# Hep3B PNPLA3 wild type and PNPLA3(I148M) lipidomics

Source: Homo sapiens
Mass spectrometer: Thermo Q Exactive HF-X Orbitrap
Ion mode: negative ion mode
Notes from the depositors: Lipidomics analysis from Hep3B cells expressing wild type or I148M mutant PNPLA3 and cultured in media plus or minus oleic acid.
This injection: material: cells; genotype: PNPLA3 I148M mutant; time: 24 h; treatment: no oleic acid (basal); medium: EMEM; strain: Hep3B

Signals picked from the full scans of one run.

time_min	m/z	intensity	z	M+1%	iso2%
14.43	928.6167	1.0e5	-	-	-
14.43	970.5886	8.4e4	-	-	-
14.45	832.5150	2.1e5	-	-	-
14.45	818.5915	1.9e5	-	-	-
14.45	214.4625	1.9e5	-	-	-
14.45	796.5661	1.4e5	-	-	-
14.45	946.5868	1.3e5	-	-	-
14.45	916.5686	1.1e5	-	-	-
14.45	948.5174	1.0e5	-	-	-
14.45	206.9722	1.0e5	-	-	-
14.45	208.1572	7.3e4	-	-	-
14.46	1138.7468	1.9e5	1	68	-
14.46	1506.1478	1.6e5	1	92	43
14.46	1600.1484	1.4e5	1	96	-
14.46	744.1999	1.0e5	-	-	-
14.46	208.1518	7.6e4	-	-	-
14.46	302.8328	7.0e4	-	-	-
14.46	812.4985	6.7e4	-	-	-
14.46	985.6163	6.7e4	-	-	-
14.48	874.5135	3.7e5	1	57	19
14.48	1490.1156	3.4e5	1	88	46
14.48	902.6014	3.0e5	1	22	-
14.48	481.3323	1.8e5	1	36	-
14.48	858.5449	1.6e5	1	63	-
14.48	612.5580	1.6e5	-	-	-
14.48	744.9287	1.5e5	1	51	-
14.48	828.5170	1.5e5	1	48	-
14.48	1556.2182	1.2e5	-	-	-
14.48	636.5571	9.0e4	-	-	-
14.48	727.6475	8.6e4	-	-	-
14.48	1010.4902	6.2e4	-	-	-
14.48	797.6437	5.8e4	-	-	-
14.48	704.5445	5.5e4	-	-	-
14.49	836.6187	1.6e5	-	-	-
14.49	963.5688	1.5e5	-	-	-
14.49	738.6716	1.3e5	-	-	-
14.49	849.5977	1.0e5	-	-	-
14.49	1644.2699	9.9e4	-	-	-
14.49	824.5818	8.4e4	-	-	-
14.49	1512.0982	8.0e4	1	106	-
14.49	839.6543	7.4e4	-	-	-
14.49	751.5287	7.3e4	-	-	-
14.49	949.5220	6.9e4	-	-	-
14.49	745.1901	6.7e4	-	-	-
14.49	872.5653	6.6e4	-	-	-
14.49	208.4029	4.5e4	-	-	-
14.49	208.4077	4.1e4	-	-	-
14.51	1620.2151	2.0e5	-	-	-
14.51	917.6141	1.4e5	1	52	-
14.51	750.5116	1.3e5	-	-	-
14.51	920.6438	1.3e5	-	-	-
14.51	694.5995	1.1e5	-	-	-
14.51	825.6497	1.1e5	-	-	-
14.51	294.1793	5.6e4	-	-	-
14.52	832.5335	1.8e5	-	-	-
14.52	1449.8438	1.3e5	1	89	-
14.52	1335.8513	1.1e5	1	116	-
14.52	833.0470	9.3e4	1	66	-
14.52	774.5924	7.6e4	-	-	-
14.52	736.5855	7.3e4	-	-	-
14.52	242.1759	5.0e4	-	-	-
14.52	742.5390	4.7e4	-	-	-
14.54	868.6121	8.4e4	-	-	-
14.54	1050.6761	8.1e4	-	-	-
14.54	1031.5564	7.3e4	-	-	-
14.54	1007.8972	6.4e4	-	-	-
14.54	850.5584	6.0e4	-	-	-
14.55	794.6322	3.8e5	-	-	-
14.55	1095.8530	2.0e5	1	70	-
14.55	888.5742	1.9e5	1	43	-
14.55	214.1346	1.4e5	-	-	-
14.55	695.6015	8.8e4	-	-	-
14.55	1689.2062	7.0e4	-	-	-
14.55	947.5902	6.8e4	-	-	-
14.55	297.1621	5.1e4	-	-	-
14.57	962.5657	2.2e5	-	-	-
14.57	1148.7670	1.7e5	1	63	-
14.57	799.6092	1.6e5	-	-	-
14.57	854.5923	6.5e4	-	-	-
14.57	792.5753	6.4e4	-	-	-
14.57	984.5562	6.0e4	-	-	-
14.57	1075.8847	5.7e4	-	-	-
14.57	992.6363	4.7e4	-	-	-
14.57	482.3357	4.0e4	-	-	-
14.58	969.5865	1.8e5	1	41	-
14.58	890.5942	1.8e5	1	52	-
14.58	1262.7592	1.6e5	1	64	-
14.58	803.5650	4.6e4	-	-	-
14.60	917.5735	6.3e4	-	-	-
14.60	302.8279	5.1e4	-	-	-
14.61	1036.5699	1.4e5	1	58	-
14.61	1030.5525	1.1e5	-	-	-
14.61	1098.5398	6.4e4	-	-	-
14.61	839.5616	6.4e4	-	-	-
14.61	1166.5268	5.0e4	-	-	-
14.61	994.5977	4.9e4	-	-	-
14.61	645.4497	4.8e4	-	-	-
14.61	789.5483	4.7e4	-	-	-
14.63	968.5821	3.3e5	-	-	-
14.63	846.5999	2.5e5	1	60	23
14.63	688.5891	2.4e5	1	55	19
14.63	756.5781	1.9e5	1	39	-
14.63	733.5590	7.5e4	-	-	-
14.63	1172.5441	5.0e4	-	-	-
14.63	918.6435	4.0e4	-	-	-
14.64	1104.5561	6.7e4	-	-	-
14.66	750.5291	4.8e4	-	-	-
14.66	1099.5440	4.6e4	-	-	-
14.66	685.5899	4.0e4	-	-	-
14.67	764.5592	1.7e5	1	42	-
14.69	811.5813	8.1e4	-	-	-
14.69	1452.8936	7.8e4	1	94	-
14.70	862.5586	3.9e5	1	55	24
14.70	769.6217	2.2e5	1	51	17
14.70	673.4817	1.4e5	-	-	-
14.70	965.6203	1.1e5	1	65	-
14.70	778.6364	9.9e4	1	29	97
14.70	776.6021	8.3e4	-	-	-
14.70	892.6061	7.1e4	1	70	-
14.70	708.6153	6.1e4	1	51	-
14.70	959.6027	5.9e4	1	59	-
14.70	998.5328	5.6e4	-	-	-
14.70	920.6444	4.9e4	-	-	-
14.70	934.6558	4.0e4	-	-	-
14.70	1076.8889	4.0e4	-	-	-
14.70	677.5124	4.0e4	-	-	-
14.70	1617.2515	3.9e4	-	-	-
14.72	897.6320	3.9e5	1	53	17
14.72	894.6295	2.5e5	1	47	29
14.72	1164.7628	2.2e5	1	73	28
14.72	930.5463	1.0e5	1	54	-
14.72	650.5727	8.6e4	-	-	-
14.72	718.5626	7.8e4	-	-	-
14.72	924.5287	6.9e4	-	-	-
14.72	648.4694	5.6e4	-	-	-
14.73	736.5720	1.3e5	1	61	23
14.73	668.5844	6.7e4	-	-	-
14.76	777.6343	1.8e5	-	-	-
14.76	1423.8278	1.6e5	1	78	45
14.76	1397.8514	1.1e5	1	71	49
14.76	777.5493	9.2e4	-	-	-
14.76	1310.8381	7.1e4	-	-	-
14.76	1097.8602	5.7e4	-	-	-
14.76	1323.3266	5.2e4	-	-	-
14.77	1168.7570	1.7e5	1	82	-
14.77	1135.7199	5.1e4	1	68	-
14.77	629.4432	4.8e4	-	-	-
14.77	218.8775	4.1e4	-	-	-
14.79	882.6236	2.8e5	1	63	-
14.79	1249.8153	2.3e5	1	71	33
14.79	842.5917	2.1e5	1	76	-
14.79	1033.6078	4.2e4	-	-	-
14.81	647.4659	1.4e5	-	-	-
14.81	732.5550	1.2e5	-	-	-
14.81	886.6447	4.3e4	-	-	-
14.81	1100.7076	4.0e4	1	94	-
14.82	692.5451	2.9e5	1	45	10
14.82	624.5574	2.8e5	1	45	-
14.82	612.5576	1.3e5	1	36	-
14.82	680.5455	9.3e4	1	36	-
14.82	214.4634	4.0e4	-	-	-
14.84	884.6374	2.3e5	-	-	-
14.84	876.6252	1.8e5	1	64	24
14.84	1305.8403	6.6e4	1	80	38
14.85	986.7148	5.1e4	-	-	-
14.87	1309.8349	1.0e5	-	-	-
14.88	724.5713	4.0e4	-	-	-
14.88	682.5991	3.9e4	-	-	-
14.90	750.5864	6.6e4	-	-	-
14.91	1219.8046	7.8e4	1	80	28
14.91	821.6123	7.5e4	-	-	-
14.91	871.5764	7.4e4	-	-	-
14.91	1002.7105	7.0e4	1	62	-
14.93	224.8799	5.3e4	-	-	-
14.93	685.5059	4.5e4	-	-	-
14.93	221.8785	4.4e4	-	-	-
14.93	314.1123	4.3e4	-	-	-
14.93	800.6131	4.0e4	-	-	-
14.94	676.5888	2.9e5	1	50	14
14.94	744.5812	1.7e5	-	-	-
14.94	866.5905	1.7e5	1	55	22
14.94	1132.7707	1.6e5	1	64	26
14.94	300.0964	1.1e5	1	17	-
14.94	1314.7527	9.5e4	1	65	37
14.94	1170.7549	5.3e4	1	51	-
14.94	1262.7383	4.1e4	-	-	-
14.96	820.6095	1.7e5	-	-	-
14.96	1038.6780	1.1e5	1	54	26
14.96	222.8778	1.1e5	-	-	-
14.96	219.8783	7.6e4	-	-	-
14.96	839.6180	5.0e4	-	-	-
14.96	595.3254	4.0e4	1	46	-
14.97	805.6435	2.2e5	1	44	12
14.97	875.6861	7.4e4	1	79	24
15.00	816.5759	3.7e5	1	48	-
15.00	271.0159	1.9e5	-	-	-
15.00	860.5894	8.1e4	1	39	-
15.00	774.5873	7.2e4	1	59	-
15.00	230.9313	4.0e4	-	-	-
15.00	752.5605	3.9e4	-	-	-
15.02	220.8771	7.1e4	-	-	-
15.02	242.9944	5.0e4	-	-	-
15.02	706.5996	4.7e4	1	50	-
15.02	906.5459	4.6e4	1	63	-
15.02	867.6339	4.3e4	-	-	-
15.04	872.6833	2.4e5	1	50	17
15.04	838.5585	1.4e5	1	48	19
15.04	1161.7354	1.3e5	-	-	-
15.04	216.8792	7.0e4	-	-	-
15.04	782.5709	5.6e4	1	59	-
15.05	911.6483	2.0e5	-	-	-
15.05	859.5871	1.0e5	-	-	-
15.05	783.6369	9.8e4	1	55	-
15.05	1006.7047	6.7e4	1	64	-
15.07	1335.8516	3.9e4	-	-	-
15.08	1449.8441	8.7e4	1	93	40
15.08	866.6314	7.3e4	-	-	-
15.08	1162.7380	7.0e4	1	50	-
15.10	912.6511	1.1e5	-	-	-
15.11	870.5635	6.9e4	-	-	-
15.11	725.5004	4.6e4	-	-	-
15.11	1262.7607	4.2e4	1	97	-
15.13	1194.7736	3.6e5	1	71	38
15.13	650.5732	1.7e5	1	49	-
15.13	1347.8129	1.3e5	1	68	28
15.13	555.4985	9.9e4	-	-	-
15.13	794.6132	8.8e4	1	48	-
15.13	248.9481	6.8e4	-	-	-
15.13	761.6065	4.8e4	-	-	-
15.13	1271.7667	4.3e4	1	97	-
15.13	1148.7753	4.0e4	-	-	-
15.14	453.4314	3.0e5	1	29	-
15.14	495.4784	2.5e5	1	38	-
15.14	232.9863	2.3e5	-	-	-
15.14	439.4155	1.9e5	1	31	-
15.14	425.4001	1.3e5	1	31	-
15.14	726.6243	1.3e5	1	55	18
15.14	236.1052	1.2e5	-	-	-
15.14	397.3686	1.1e5	1	24	-
15.14	277.1446	9.7e4	-	-	-
15.14	294.9508	9.4e4	-	-	-
15.14	510.4972	8.8e4	-	-	-
15.14	221.1543	7.7e4	-	-	-
15.14	297.2435	7.5e4	-	-	-
15.14	313.2386	6.4e4	-	-	-
15.14	210.8837	5.9e4	-	-	-
15.14	493.4630	5.6e4	-	-	-
15.14	1193.7892	5.2e4	-	-	-
15.14	630.4957	5.0e4	-	-	-
15.14	336.9417	4.6e4	-	-	-
15.14	680.6200	4.4e4	-	-	-
15.14	409.3112	4.3e4	-	-	-
15.14	541.4827	4.3e4	-	-	-
15.14	1236.7214	4.3e4	1	86	-
15.14	1236.0249	4.3e4	-	-	-
15.14	269.2124	4.2e4	-	-	-
15.14	243.1601	4.1e4	-	-	-
15.14	285.2071	4.1e4	-	-	-
15.16	747.6158	2.4e5	1	24	-
15.16	378.9183	2.1e5	-	-	-
15.16	481.3324	2.0e5	1	40	-
15.16	657.5128	1.9e5	1	33	-
15.16	1106.7554	1.8e5	1	77	28
15.16	784.5866	1.8e5	1	56	13
15.16	527.4668	1.7e5	1	47	-
15.16	264.9343	1.3e5	-	-	-
15.16	304.9139	1.1e5	-	-	-
15.16	411.3844	1.0e5	-	-	-
15.16	551.5411	9.2e4	1	34	-
15.16	511.4733	8.5e4	1	32	-
15.16	656.5134	7.3e4	-	-	-
15.16	362.9413	6.8e4	-	-	-
15.16	979.6353	6.7e4	-	-	-
15.16	299.2592	6.6e4	-	-	-
15.16	315.2540	6.3e4	-	-	-
15.16	485.4196	6.0e4	1	39	-
15.16	204.9701	5.8e4	-	-	-
15.16	283.2644	5.7e4	-	-	-
15.16	513.4514	5.3e4	-	-	-
15.16	682.5992	5.0e4	1	65	-
15.16	329.2333	4.9e4	-	-	-
15.16	255.2329	4.9e4	-	-	-
15.16	383.3531	4.5e4	-	-	-
15.16	309.1709	4.5e4	-	-	-
15.16	744.5969	4.0e4	-	-	-
15.16	372.9016	4.0e4	-	-	-
15.16	567.5359	3.9e4	-	-	-
15.16	593.5882	3.9e4	-	-	-
15.16	527.3378	3.9e4	-	-	-
15.16	584.5333	3.8e4	-	-	-
15.17	1288.7365	1.4e5	1	58	28
15.17	499.4354	1.3e5	1	44	-
15.17	446.9057	1.2e5	-	-	-
15.17	514.8930	1.0e5	-	-	-
15.17	1142.7342	9.7e4	1	57	75
15.17	271.2281	5.8e4	-	-	-
15.17	565.5566	5.7e4	1	42	-
15.17	474.2858	5.4e4	-	-	-
15.17	300.9748	5.1e4	-	-	-
15.17	311.2228	4.9e4	-	-	-
15.17	404.9293	4.9e4	-	-	-
15.17	211.0972	4.8e4	-	-	-
15.17	488.8939	4.7e4	-	-	-
15.17	1356.7241	4.5e4	1	74	-
15.17	250.1085	4.3e4	-	-	-
15.17	229.1443	4.2e4	-	-	-
15.17	247.8200	4.0e4	-	-	-
15.19	665.5367	3.7e5	1	37	11
15.19	316.9478	2.5e5	-	-	-
15.19	395.3893	1.4e5	1	35	-
15.19	452.9226	1.2e5	-	-	-
15.19	248.9450	9.9e4	-	-	-
15.19	368.9615	8.7e4	-	-	-
15.19	582.8808	6.6e4	-	-	-
15.19	249.0351	5.8e4	-	-	-
15.19	732.5547	5.8e4	-	-	-
15.19	629.4919	5.6e4	-	-	-
15.19	556.5013	5.5e4	-	-	-
15.19	588.8980	5.0e4	-	-	-
15.19	440.8888	4.2e4	2	77	-
15.19	556.8809	3.9e4	-	-	-
15.20	228.9054	3.6e5	-	-	-
15.20	683.5280	1.5e5	1	57	-
15.20	520.9101	1.4e5	-	-	-
15.20	583.5302	7.0e4	-	-	-
15.20	682.5301	6.0e4	-	-	-
15.20	239.0923	5.6e4	-	-	-
15.20	457.3883	4.8e4	-	-	-
15.22	846.6691	1.4e5	1	47	-
15.22	229.9055	4.0e4	-	-	-
15.23	709.5442	6.2e4	1	50	-
15.23	754.5764	5.8e4	1	69	-
15.23	689.5365	5.2e4	-	-	-
15.23	690.5403	4.1e4	-	-	-
15.23	751.5162	3.9e4	-	-	-
15.25	814.6424	2.9e5	1	57	17
15.25	906.6349	1.7e5	1	63	-
15.25	274.9769	5.6e4	-	-	-
15.25	1084.7130	4.3e4	1	75	-
15.26	702.5451	7.2e4	1	42	-
15.26	864.5740	5.6e4	1	75	-
15.28	1016.7258	3.2e5	1	60	31
15.28	970.7189	5.0e4	-	-	-
15.28	733.5448	4.1e4	1	45	-
15.30	826.5604	6.9e4	-	-	-
15.30	1208.7891	5.8e4	1	67	30
15.30	836.6102	5.5e4	-	-	-
15.30	801.5324	3.8e4	-	-	-
15.31	1068.6873	2.4e5	1	61	27
15.31	596.5625	1.1e5	1	46	-
15.31	312.1720	3.8e4	-	-	-
15.33	1187.7509	1.2e5	1	68	30
15.33	700.6102	7.7e4	1	32	-
15.33	890.5889	7.0e4	1	59	-
15.33	664.5501	6.9e4	-	-	-
15.33	934.6551	4.6e4	-	-	-
15.34	938.6557	2.8e5	1	49	18
15.34	824.6630	2.8e5	1	58	16
15.34	768.5976	1.2e5	1	32	-
15.35	1032.7210	3.5e5	1	57	24
15.35	869.6777	1.6e5	-	-	-
15.35	1100.7075	5.1e4	-	-	-
15.35	861.6402	4.8e4	1	76	-
15.35	348.9540	4.6e4	-	-	-
15.35	841.6264	4.5e4	-	-	-
15.35	887.6576	4.4e4	-	-	-
15.37	820.5850	3.4e5	1	48	-
15.37	885.6351	1.4e5	1	50	-
15.37	802.5610	8.0e4	-	-	-
15.37	875.6869	6.0e4	1	58	-
15.37	694.5607	4.4e4	-	-	-
15.37	626.5734	3.9e4	-	-	-
15.39	1466.9098	3.8e5	1	82	41
15.39	847.6263	1.7e5	-	-	-
15.39	742.6322	5.4e4	-	-	-
15.39	757.6227	5.0e4	-	-	-
15.42	212.9105	2.1e5	-	-	-
15.42	872.6379	1.0e5	1	56	-
15.42	953.6202	4.3e4	-	-	-
15.43	846.6235	3.7e5	-	-	-
15.43	843.5943	1.4e5	-	-	-
15.46	910.6546	1.0e5	-	-	-
15.46	914.5505	6.1e4	1	57	-
15.48	762.6012	2.1e5	1	50	44
15.48	1246.7655	1.6e5	1	71	30
15.48	846.5634	1.5e5	1	48	26
15.48	816.6124	1.1e5	-	-	-
15.48	944.7043	9.1e4	1	57	-
15.48	1058.6970	8.5e4	1	69	-
15.48	1437.8453	8.1e4	1	60	-
15.48	839.6182	7.0e4	-	-	-
15.48	1132.7728	6.8e4	1	69	-
15.48	854.6723	6.0e4	-	-	-
15.48	230.9313	5.9e4	-	-	-
15.48	1255.7716	5.9e4	1	83	-
15.49	808.5868	3.3e5	1	53	21
15.49	840.6579	3.1e5	1	50	17
15.49	859.5872	2.0e5	1	63	28
15.49	681.5793	2.0e5	1	34	-
15.49	908.6429	1.3e5	1	47	-
